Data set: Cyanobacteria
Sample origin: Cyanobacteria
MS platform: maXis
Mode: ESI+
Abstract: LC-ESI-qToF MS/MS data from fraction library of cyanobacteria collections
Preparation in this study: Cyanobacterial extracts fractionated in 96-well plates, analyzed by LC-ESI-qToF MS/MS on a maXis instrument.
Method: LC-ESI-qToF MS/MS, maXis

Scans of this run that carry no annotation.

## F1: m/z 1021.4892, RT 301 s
STRONG (10-100%): 132.995,376.247,665.145,733.070,868.544,874.535,900.012,945.025,969.273,983.085

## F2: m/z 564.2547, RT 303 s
STRONG (10-100%): 250.105,281.090,324.141,342.203,360.210,380.167,408.167,475.283,492.290,546.300

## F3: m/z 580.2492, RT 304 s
STRONG (10-100%): 278.100,281.099,308.141,380.167,392.165,393.174,464.188,465.195,490.279,562.301

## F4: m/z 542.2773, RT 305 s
STRONG (10-100%): 167.145,292.227,302.158,524.321,525.325
WEAK (0-10%): 223.166,434.294,506.313,507.306,526.328

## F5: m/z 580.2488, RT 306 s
STRONG (10-100%): 281.098,392.168,393.173,464.186,465.189
WEAK (0-10%): 278.106,308.145,466.189,466.202,546.300

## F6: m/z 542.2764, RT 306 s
STRONG (10-100%): 292.227,524.321,525.322
WEAK (0-10%): 167.143,300.147,302.160,303.163,320.220,506.311,526.323

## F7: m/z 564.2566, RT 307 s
STRONG (10-100%): 194.079,281.101,342.207,360.216,361.220,378.227,380.166,474.281,492.292,493.289

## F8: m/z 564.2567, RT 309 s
STRONG (10-100%): 138.054,252.120,281.099,322.127,324.142,360.216,378.225,380.166,474.280,492.292

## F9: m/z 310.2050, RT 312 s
STRONG (10-100%): 80.022,172.029,247.091,267.192,268.195,281.710,281.719,282.133,291.148
WEAK (0-10%): 164.106

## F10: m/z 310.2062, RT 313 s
STRONG (10-100%): 197.079,208.033,267.193,268.199,281.757,282.147,282.296,291.143,300.151,306.754

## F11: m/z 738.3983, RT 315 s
STRONG (10-100%): 232.927,381.169,552.132,552.384,565.275,648.442,666.453,667.751,668.265,721.469

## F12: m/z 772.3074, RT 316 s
STRONG (10-100%): 226.974,392.237,445.273,446.280,510.269,592.323,594.346,595.341,624.334,625.330

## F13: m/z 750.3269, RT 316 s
STRONG (10-100%): 193.154,378.193,570.342,571.346
WEAK (0-10%): 109.104,165.168,262.220,379.191,568.341,572.355

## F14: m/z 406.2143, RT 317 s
STRONG (10-100%): 209.194,292.187,302.892,309.202,310.200,344.218,345.219,346.235,347.237,404.238

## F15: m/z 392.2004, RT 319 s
STRONG (10-100%): 149.023,154.014,232.044,274.086,295.191,313.660,329.653,332.220,346.175,390.259

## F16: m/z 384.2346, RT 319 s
STRONG (10-100%): 111.116,116.073,209.185,230.139,322.232,324.254,324.301,325.257,326.262
WEAK (0-10%): 366.263

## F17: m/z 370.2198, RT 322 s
STRONG (10-100%): 116.073,195.174,310.237,311.240
WEAK (0-10%): 111.117,123.119,196.177,290.134,303.696,329.266

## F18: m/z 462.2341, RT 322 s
STRONG (10-100%): 194.075,220.059,224.103,308.157,330.201,348.215,404.243,430.653,432.774,444.281

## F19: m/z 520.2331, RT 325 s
STRONG (10-100%): 74.937,294.134,310.124,330.210,364.171,366.150,406.255,418.173,497.333,507.491

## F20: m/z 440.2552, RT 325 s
STRONG (10-100%): 230.140,422.289,423.294
WEAK (0-10%): 114.053,165.167,228.123,424.289,425.302,437.273,438.243

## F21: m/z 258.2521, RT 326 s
STRONG (10-100%): 109.105,129.053,132.953,154.090,189.095,204.214,215.123,229.138,231.094,256.265

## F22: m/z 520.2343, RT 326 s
STRONG (10-100%): 192.105,194.079,294.129,308.152,310.127,366.147,448.265,476.754,497.318,502.263

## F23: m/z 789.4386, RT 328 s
STRONG (10-100%): 406.254,407.260,408.262,608.425,646.316
WEAK (0-10%): 123.082,204.112,292.185,370.210,609.414

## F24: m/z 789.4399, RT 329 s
STRONG (10-100%): 261.220,292.190,370.197,406.257,407.257,608.418
WEAK (0-10%): 331.194,408.272,532.251,544.240

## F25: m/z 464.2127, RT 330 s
STRONG (10-100%): 138.055,194.074,328.368,330.199,354.202,392.239,406.259,416.109,462.284,462.536

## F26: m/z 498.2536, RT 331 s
STRONG (10-100%): 149.137,151.146,288.137,314.187,428.243,480.295,481.298,483.306
WEAK (0-10%): 168.058,236.081

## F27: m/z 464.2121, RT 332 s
STRONG (10-100%): 194.084,207.145,278.175,381.217,392.241,393.239,406.256,407.267,428.259,462.283

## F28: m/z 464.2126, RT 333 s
STRONG (10-100%): 278.173,279.178,362.203,392.238,393.245,406.255,407.257,428.232,458.247,462.286

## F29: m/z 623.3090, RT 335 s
STRONG (10-100%): 347.177,365.195,382.900,412.469,501.359,502.351,561.377,562.374,564.372,579.392

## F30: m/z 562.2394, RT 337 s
STRONG (10-100%): 232.095,308.141,346.226,364.171,376.211,428.237,440.231,490.277,497.227,523.172

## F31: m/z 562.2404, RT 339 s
STRONG (10-100%): 194.080,279.157,308.148,368.220,376.207,377.209,380.167,408.157,490.278,491.278

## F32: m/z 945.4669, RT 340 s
STRONG (10-100%): 562.297,563.303,564.306
WEAK (0-10%): 339.210,406.249,469.316,490.285,562.389,642.225,833.495

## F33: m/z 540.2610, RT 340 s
STRONG (10-100%): 221.153,300.144,302.159,303.164,522.305,523.309
WEAK (0-10%): 175.147,183.138,222.155,336.217

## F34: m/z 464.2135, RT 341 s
STRONG (10-100%): 156.037,278.171,380.211,392.235,406.256,407.261,422.222,428.240,440.235
WEAK (0-10%): 368.203

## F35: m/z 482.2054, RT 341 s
STRONG (10-100%): 324.254,346.238,360.250,406.257,407.258
WEAK (0-10%): 252.193,280.070,300.147,336.149,392.221

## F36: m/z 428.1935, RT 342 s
STRONG (10-100%): 254.074,324.252,325.252,368.216,369.221
WEAK (0-10%): 268.026,280.133,342.232,348.091,428.188

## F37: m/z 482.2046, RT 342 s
STRONG (10-100%): 360.250,406.257,407.261,466.314
WEAK (0-10%): 97.098,221.087,336.146,346.235,393.181,422.234

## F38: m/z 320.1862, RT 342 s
STRONG (10-100%): 129.073,130.088,151.119,239.101,249.930,255.060,257.108,267.092,299.143,301.128

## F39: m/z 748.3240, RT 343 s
STRONG (10-100%): 346.237,365.134,406.257,407.260
WEAK (0-10%): 309.198,347.243,366.135,408.262,570.336,571.342

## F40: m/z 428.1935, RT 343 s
STRONG (10-100%): 125.101,324.257,343.282,346.237,347.247,351.406,368.216,369.220,389.727,409.286

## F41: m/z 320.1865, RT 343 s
STRONG (10-100%): 127.107,141.994,148.058,170.016,197.188,240.108,265.064,277.214,299.136,318.208

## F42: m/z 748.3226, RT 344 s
STRONG (10-100%): 346.232,365.136,406.254,407.257
WEAK (0-10%): 142.982,262.224,366.133,379.268,408.259,570.343

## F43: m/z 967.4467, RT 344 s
STRONG (10-100%): 398.193,512.258,513.268,580.345,584.280,585.282
WEAK (0-10%): 406.254,564.282,581.357,586.284

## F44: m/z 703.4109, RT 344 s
STRONG (10-100%): 365.133,406.257,407.258
WEAK (0-10%): 309.201,320.220,321.228,346.236,347.237,408.262,428.229

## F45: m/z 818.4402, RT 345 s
STRONG (10-100%): 330.191,406.258,434.286,618.436,619.437,636.444,654.457,672.467,673.470,674.469

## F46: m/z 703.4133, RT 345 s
STRONG (10-100%): 346.233,406.255,407.261
WEAK (0-10%): 138.055,320.218,365.134,368.220,408.262,701.304

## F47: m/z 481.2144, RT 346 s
STRONG (10-100%): 309.204,324.254,336.142,354.160,406.257,407.257
WEAK (0-10%): 276.162,326.267,346.236,384.276

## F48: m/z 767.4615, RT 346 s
STRONG (10-100%): 324.253,325.258,384.274,385.276
WEAK (0-10%): 116.073,209.190,326.260,368.217,386.281,407.268

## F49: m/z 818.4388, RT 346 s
STRONG (10-100%): 330.191,618.434,636.444,672.469,673.470,674.472
WEAK (0-10%): 406.255,637.450,654.457,655.456

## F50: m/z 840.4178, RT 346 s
STRONG (10-100%): 594.407,595.398,694.448,695.453,696.460,740.455,741.461
WEAK (0-10%): 406.256,408.201,626.385

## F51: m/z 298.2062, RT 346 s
STRONG (10-100%): 130.087,238.215
WEAK (0-10%): 57.952,131.088,141.159,153.065,180.020,200.859,257.253,281.191

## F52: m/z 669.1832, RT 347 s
STRONG (10-100%): 324.255,384.274,406.254,428.230,553.200,568.225,569.238,581.219,636.456,654.457

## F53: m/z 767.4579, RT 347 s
STRONG (10-100%): 324.253,325.256,384.273,385.278
WEAK (0-10%): 116.071,209.189,326.259,386.282,406.254,428.234

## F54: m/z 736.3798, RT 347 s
STRONG (10-100%): 308.133,380.160,406.257,460.417,550.373,646.429,664.430,665.437,718.442,719.444

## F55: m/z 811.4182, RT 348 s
STRONG (10-100%): 346.234,368.218,369.222,406.256,407.258,428.237,429.241
WEAK (0-10%): 384.276,430.243,672.473

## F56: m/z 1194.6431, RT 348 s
STRONG (10-100%): 368.214,428.238,429.241,810.466,811.502,812.504
WEAK (0-10%): 406.256,407.267,430.243,813.509

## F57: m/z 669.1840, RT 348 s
STRONG (10-100%): 406.252,509.221,523.194,525.202,539.219,540.227,551.219,553.204,568.232,569.239

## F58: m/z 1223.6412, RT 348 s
STRONG (10-100%): 840.506,841.507,842.514
WEAK (0-10%): 428.238,694.458,740.439,833.482,834.497,835.493,1036.604

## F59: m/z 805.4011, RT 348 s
STRONG (10-100%): 362.200,368.212,380.217,406.260,422.229,423.229,424.233,428.237,685.443,686.450

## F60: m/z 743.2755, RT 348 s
STRONG (10-100%): 154.122,359.161,365.132,384.276,406.257,409.199,537.164,581.186,675.301,707.331

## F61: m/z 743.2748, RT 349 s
STRONG (10-100%): 277.082,359.160,365.137,371.143,377.173,406.256,409.195,521.204,675.316,725.346

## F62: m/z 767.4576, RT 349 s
STRONG (10-100%): 324.254,325.256,384.275,385.277
WEAK (0-10%): 116.070,209.189,210.194,326.256,386.282,765.333

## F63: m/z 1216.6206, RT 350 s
STRONG (10-100%): 406.256,428.236,636.444,672.466,818.529,819.543,833.488,834.489,835.491,840.508

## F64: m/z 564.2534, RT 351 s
STRONG (10-100%): 308.149,324.146,336.141,360.210,406.256,428.234,474.280,492.286,496.228,562.299

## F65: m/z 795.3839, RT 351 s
STRONG (10-100%): 347.240,406.257,407.260,408.262,409.266,791.527
WEAK (0-10%): 310.207,346.233,411.217,792.525

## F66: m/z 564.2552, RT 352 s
STRONG (10-100%): 308.146,378.233,406.259,408.170,428.237,474.281,490.276,492.294,493.290,562.297

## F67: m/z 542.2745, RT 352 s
STRONG (10-100%): 300.141,506.312,524.321,525.325
WEAK (0-10%): 167.142,195.171,302.159,386.178,406.259,526.325

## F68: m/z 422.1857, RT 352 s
STRONG (10-100%): 138.023,324.254,362.202,373.242,373.742,380.213,382.239,403.250,403.750,406.257

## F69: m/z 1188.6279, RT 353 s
STRONG (10-100%): 406.258,428.238,429.241,745.462,805.490,811.503
WEAK (0-10%): 685.444,686.448,806.493,812.507

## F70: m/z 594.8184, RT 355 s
STRONG (10-100%): 116.069,209.191,324.253,325.259,362.199,363.205,380.212,381.220,384.276,385.276

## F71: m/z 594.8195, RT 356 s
STRONG (10-100%): 116.071,324.254,325.257,362.199,380.209,384.276,385.277
WEAK (0-10%): 209.189,406.258,422.222

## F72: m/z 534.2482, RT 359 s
STRONG (10-100%): 150.127,194.082,281.102,308.146,324.142,330.204,331.212,348.213,444.272,462.278

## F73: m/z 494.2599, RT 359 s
STRONG (10-100%): 109.103,138.090,187.092,302.160,314.271,346.233,347.225,368.217,394.226,429.246

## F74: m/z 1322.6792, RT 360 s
STRONG (10-100%): 556.286,557.289,939.554,940.553
WEAK (0-10%): 428.249,484.263,558.290,934.538,935.548,941.558

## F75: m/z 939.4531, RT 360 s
STRONG (10-100%): 370.197,406.265,484.265,485.269,550.277,556.284,557.285,558.298
WEAK (0-10%): 371.204,486.278

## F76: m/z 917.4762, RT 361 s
STRONG (10-100%): 534.306,535.309,536.311
WEAK (0-10%): 380.169,462.282,535.093

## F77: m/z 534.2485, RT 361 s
STRONG (10-100%): 194.079,308.147,324.144,330.203,348.216,380.168,444.273,445.278,462.285,516.302

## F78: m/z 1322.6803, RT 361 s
STRONG (10-100%): 556.285,557.290,939.552,940.553
WEAK (0-10%): 484.265,558.290,934.539,935.544,941.558

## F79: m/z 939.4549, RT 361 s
STRONG (10-100%): 370.195,484.264,485.270,552.273,556.285,557.291
WEAK (0-10%): 330.129,484.322,551.284,558.287

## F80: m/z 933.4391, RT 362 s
STRONG (10-100%): 484.260,550.279,551.282,552.278,556.287
WEAK (0-10%): 330.128,548.316,557.289,789.527,931.446

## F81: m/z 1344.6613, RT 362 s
STRONG (10-100%): 556.285,889.512,961.531,962.538,963.539
WEAK (0-10%): 484.256,557.286,890.511,891.515,955.510

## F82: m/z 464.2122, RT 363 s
STRONG (10-100%): 209.191,324.253,326.161,332.218,362.197,380.205,384.270,406.257,407.262,458.258

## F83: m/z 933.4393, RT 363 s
STRONG (10-100%): 364.183,370.194,406.253,478.244,484.263,534.298,550.274,551.272,556.286,568.276

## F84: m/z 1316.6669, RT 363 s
STRONG (10-100%): 484.262,556.284,557.289,933.537,934.542,939.548,940.551
WEAK (0-10%): 550.266,568.277,861.503

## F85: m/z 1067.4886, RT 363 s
STRONG (10-100%): 370.197,406.255,407.262,484.260,485.265,534.297,556.285,557.290,789.529,833.485

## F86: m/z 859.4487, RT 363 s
STRONG (10-100%): 347.234,384.272,406.251,428.244,444.239,456.291,478.278,479.279,556.285
WEAK (0-10%): 302.151

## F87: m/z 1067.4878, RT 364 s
STRONG (10-100%): 370.197,484.267,485.265,534.298,556.283,557.291
WEAK (0-10%): 406.266,551.268,558.292,1063.566

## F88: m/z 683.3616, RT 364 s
STRONG (10-100%): 189.895,331.174,368.219,406.256,462.288,534.304,556.287,597.338,630.339,681.416

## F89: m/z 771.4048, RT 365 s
STRONG (10-100%): 324.252,325.255,384.274,385.267,390.259,406.257,407.272,767.535,768.470,768.534

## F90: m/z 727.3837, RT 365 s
STRONG (10-100%): 174.043,194.091,316.165,346.242,434.287,521.204,556.284,634.250,670.484,724.537

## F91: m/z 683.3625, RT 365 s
STRONG (10-100%): 186.090,249.223,262.112,324.135,333.026,406.256,407.264,597.327,661.693,681.420

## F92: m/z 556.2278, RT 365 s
STRONG (10-100%): 160.036,216.061,327.203,370.197,371.202,414.221,483.950,484.265,485.278,554.247

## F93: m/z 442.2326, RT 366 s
STRONG (10-100%): 111.114,188.095,195.176,251.136,264.234,382.260,383.261,384.237,396.093
WEAK (0-10%): 374.945

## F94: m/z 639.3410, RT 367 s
STRONG (10-100%): 199.095,276.069,339.199,370.190,424.323,434.290,526.216,553.288,560.196,596.439

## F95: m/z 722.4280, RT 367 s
STRONG (10-100%): 109.103,133.087,177.129,247.202,279.159,291.220,551.776,570.333,705.470,706.485

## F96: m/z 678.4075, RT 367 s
STRONG (10-100%): 133.080,144.100,220.221,247.205,248.217,265.197,291.233,323.240,445.297,661.458

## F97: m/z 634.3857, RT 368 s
STRONG (10-100%): 247.203,270.980,293.131,318.290,488.709,499.224,530.368,553.298,617.427,631.981

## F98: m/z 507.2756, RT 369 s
STRONG (10-100%): 170.107,186.084,282.102,365.259,371.161,435.229,436.266,437.252,438.275,448.030

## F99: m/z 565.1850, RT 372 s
STRONG (10-100%): 166.095,436.236,450.234,477.257,496.223,521.214,522.225,536.236,538.255,550.216

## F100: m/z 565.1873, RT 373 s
STRONG (10-100%): 186.102,461.200,467.270,478.218,521.220,536.254,549.221,550.221,551.212,552.218
